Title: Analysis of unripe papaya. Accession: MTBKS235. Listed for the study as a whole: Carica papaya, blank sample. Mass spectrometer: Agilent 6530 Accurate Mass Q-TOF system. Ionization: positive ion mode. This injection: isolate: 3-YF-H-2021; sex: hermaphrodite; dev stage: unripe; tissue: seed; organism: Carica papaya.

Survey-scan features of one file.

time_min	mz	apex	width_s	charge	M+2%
35.09	333.296	2.0e3	11	-	-
35.09	306.297	2.0e3	6	-	-
35.10	441.296	2.5e3	3	1	-
35.10	664.453	1.5e3	11	-	-
35.10	477.363	1.8e3	14	-	-
35.10	405.297	1.3e3	11	-	-
35.10	158.151	1.2e3	6	-	-
35.11	193.143	1.2e3	9	-	-
35.12	112.085	1.6e3	16	-	-
35.13	427.370	1.5e3	7	-	-
35.13	493.349	1.4e3	5	-	-
35.13	450.353	3.4e3	54	-	-
35.14	306.296	1.5e3	6	-	-
35.14	457.267	1.5e3	3	-	-
35.14	205.084	1.4e3	15	-	-
35.15	427.308	1.3e3	1	-	-
35.15	275.163	1.3e3	7	-	-
35.16	130.157	1.9e3	83	-	-
35.16	399.233	1.8e3	10	-	-
35.18	452.320	1.5e3	1	-	-
35.20	503.408	1.6e3	12	-	-
35.21	452.320	1.9e3	1	-	-
35.21	257.264	1.4e3	4	-	-
35.22	419.471	1.9e3	2	-	-
35.22	312.359	2.4e3	22	-	-
35.24	130.048	1.3e3	6	-	-
35.25	452.329	1.5e3	3	-	-
35.27	366.404	1.6e3	25	-	-
35.27	352.310	1.2e3	9	-	-
35.27	394.344	1.2e3	6	-	-
35.28	484.383	1.2e3	4	-	-
35.29	443.282	2.4e3	6	-	-
35.30	59.060	3.5e3	9	-	-
35.30	296.126	2.7e3	4	-	-
35.30	471.329	1.4e3	5	-	-
35.30	405.290	1.2e3	2	-	-
35.31	442.269	2.8e3	5	-	-
35.31	101.070	1.8e3	5	-	-
35.31	233.117	1.4e3	5	-	-
35.31	427.307	1.5e3	8	-	-
35.32	421.214	3.2e3	6	-	-
35.32	499.299	1.5e3	3	-	-
35.32	352.311	1.3e3	4	-	-
35.32	233.114	1.2e3	2	-	-
35.33	394.347	1.6e3	10	-	-
35.34	626.496	1.2e3	10	-	-
35.35	449.328	1.3e3	15	-	-
35.36	421.319	2.3e3	4	-	-
35.37	127.108	1.2e3	5	-	-
35.38	490.395	2.7e3	35	-	-
35.38	405.285	1.2e3	3	-	-
35.39	658.516	2.7e3	43	-	-
35.39	427.369	2.1e3	13	-	-
35.41	529.414	2.0e3	14	-	-
35.42	509.320	2.5e3	25	-	-
35.42	516.418	1.3e3	14	-	-
35.42	328.258	1.3e3	11	-	-
35.42	452.321	1.5e3	1	-	-
35.43	503.408	2.0e3	16	1	-
35.43	659.520	1.2e3	15	-	-
35.43	493.346	3.2e3	35	1	-
35.43	427.308	1.2e3	2	-	-
35.46	130.050	1.5e3	10	-	-
35.46	244.188	1.4e3	6	-	-
35.47	477.362	2.1e3	22	-	-
35.47	193.141	1.2e3	6	-	-
35.48	684.196	1.4e3	14	-	-
35.48	449.329	1.3e3	15	-	-
35.48	155.150	1.3e3	20	-	-
35.50	321.203	3.0e3	6	-	-
35.50	694.489	1.3e3	19	-	-
35.51	130.052	1.3e3	1	-	-
35.52	352.309	1.4e3	7	-	-
35.52	419.469	2.0e3	4	-	-
35.53	172.099	1.8e3	4	-	-
35.53	427.372	1.7e3	5	-	-
35.53	261.110	1.2e3	3	-	-
35.53	427.307	1.2e3	4	-	-
35.53	117.090	1.2e3	9	-	-
35.53	449.323	1.2e3	1	2	-
35.54	442.298	1.2e3	7	-	-
35.54	226.178	1.5e3	8	-	-
35.55	450.352	2.1e3	25	-	-
35.55	122.095	1.2e3	23	-	-
35.56	228.194	2.4e3	30	-	-
35.56	452.331	1.5e3	3	-	-
35.57	668.610	1.8e3	25	-	-
35.58	392.284	1.5e3	19	-	-
35.59	130.050	1.9e3	8	-	-
35.59	405.294	1.4e3	17	-	-
35.60	275.161	1.5e3	6	-	-
35.61	180.071	1.6e3	8	-	-
35.61	292.198	1.5e3	2	-	-
35.63	230.245	1.4e3	54	-	-
35.63	172.097	1.6e3	1	-	-
35.63	452.340	1.3e3	4	-	-
35.64	488.563	1.8e3	2	-	-
35.64	456.283	1.7e3	3	-	-
35.64	115.084	1.2e3	11	-	-
35.65	130.048	1.5e3	3	-	-
35.65	484.380	1.2e3	12	-	-
35.66	441.303	1.9e3	7	-	-
35.66	312.359	1.9e3	9	-	-
35.66	685.196	1.2e3	19	-	-
35.67	275.162	2.1e3	4	-	-
35.67	427.370	1.8e3	7	-	-
35.67	659.518	1.2e3	11	-	-
35.68	444.388	1.3e3	8	-	-
35.69	226.177	1.2e3	6	-	-
35.70	127.146	1.3e3	8	-	-
35.70	421.318	3.4e3	35	1	-
35.70	207.158	1.2e3	11	-	-
35.71	331.279	1.3e3	4	-	-
35.71	452.329	1.2e3	2	-	-
35.72	427.363	1.8e3	2	-	-
35.72	414.423	1.5e3	5	1	-
35.73	331.282	1.5e3	3	-	-
35.73	371.433	1.4e3	2	-	-
35.73	172.131	1.3e3	2	-	-
35.73	371.429	2.2e3	7	-	-
35.74	275.161	1.8e3	16	-	-
35.75	488.558	1.2e3	2	-	-
35.75	133.063	1.7e3	4	-	-
35.76	284.282	1.5e3	6	-	-
35.77	282.410	2.3e3	5	-	-
35.77	419.470	2.8e3	4	-	-
35.78	457.272	1.4e3	4	-	-
35.80	450.352	1.4e3	8	-	-
35.82	456.287	1.2e3	24	-	-
35.83	312.356	1.7e3	3	-	-
35.83	452.330	1.5e3	1	-	-
35.83	244.188	1.3e3	2	-	-
35.84	405.296	1.2e3	7	-	-
35.84	283.276	2.1e3	2	-	-
35.85	158.081	1.3e3	15	-	-
35.86	392.284	2.1e3	30	-	-
35.86	244.190	1.2e3	2	-	-
35.88	278.208	2.9e3	5	-	-
35.88	444.389	1.5e3	9	-	-
35.88	279.210	1.3e3	2	-	-
35.89	427.370	2.5e3	11	1	21
35.89	312.359	1.9e3	37	-	-
35.89	452.323	1.5e3	4	-	-
35.89	628.499	1.2e3	13	-	-
35.89	449.326	1.2e3	2	-	-
35.91	327.252	2.1e3	4	-	-
35.92	130.049	1.9e3	12	-	-
35.92	127.109	1.4e3	6	-	-
35.93	230.244	1.4e3	14	-	-
35.93	476.352	1.4e3	3	-	-
35.93	422.313	1.2e3	6	-	-
35.93	616.464	1.2e3	9	-	-
35.95	172.098	2.5e3	7	-	-
35.95	626.493	2.0e3	37	-	-
35.95	665.456	1.4e3	22	-	-
35.95	334.290	1.2e3	1	-	-
35.96	317.266	1.8e3	8	-	-
35.97	172.095	1.9e3	2	-	-
35.98	449.330	1.4e3	16	-	-
35.98	334.294	1.2e3	7	-	-
35.99	112.087	1.4e3	3	-	-
36.03	604.417	1.2e3	2	-	-
36.03	122.095	1.2e3	24	-	-
36.03	444.392	1.5e3	4	-	-
36.03	427.307	1.4e3	3	-	-
36.04	117.091	1.3e3	9	-	-
36.05	312.361	1.7e3	3	-	-
36.05	130.157	1.9e3	27	-	-
36.06	261.107	1.3e3	8	-	-
36.06	103.954	1.3e3	44	-	-
36.07	172.094	2.1e3	2	-	-
36.08	694.490	1.6e3	32	-	-
36.08	240.131	1.3e3	4	-	-
36.09	721.501	2.6e3	32	1	-
36.09	471.339	1.3e3	6	-	-
36.10	144.980	1.2e3	4	-	-
36.11	450.352	1.7e3	12	-	-
36.11	172.096	2.3e3	9	-	-
36.11	616.463	1.2e3	12	-	-
36.11	155.149	1.2e3	3	-	-
36.12	270.277	2.0e3	4	-	-
36.12	672.528	1.5e3	2	-	-
36.12	540.439	1.2e3	10	-	-
36.12	452.378	2.7e3	6	-	-
36.13	638.600	1.6e3	28	-	-
36.13	626.495	1.6e3	22	-	-
36.13	403.232	1.2e3	13	-	-
36.14	405.292	1.3e3	9	-	-
36.14	493.354	1.2e3	14	-	-
36.15	672.521	1.7e3	10	-	-
36.15	392.286	1.8e3	4	-	-
36.15	193.140	1.2e3	3	-	-
36.16	444.387	1.2e3	7	1	-
36.16	427.304	1.5e3	3	-	-
36.16	327.246	1.4e3	2	-	-
36.16	477.360	1.3e3	5	-	-
36.16	441.303	1.2e3	2	-	-
36.18	496.416	1.9e3	20	-	-
36.19	419.472	1.4e3	2	-	-
36.19	158.081	1.2e3	7	-	-
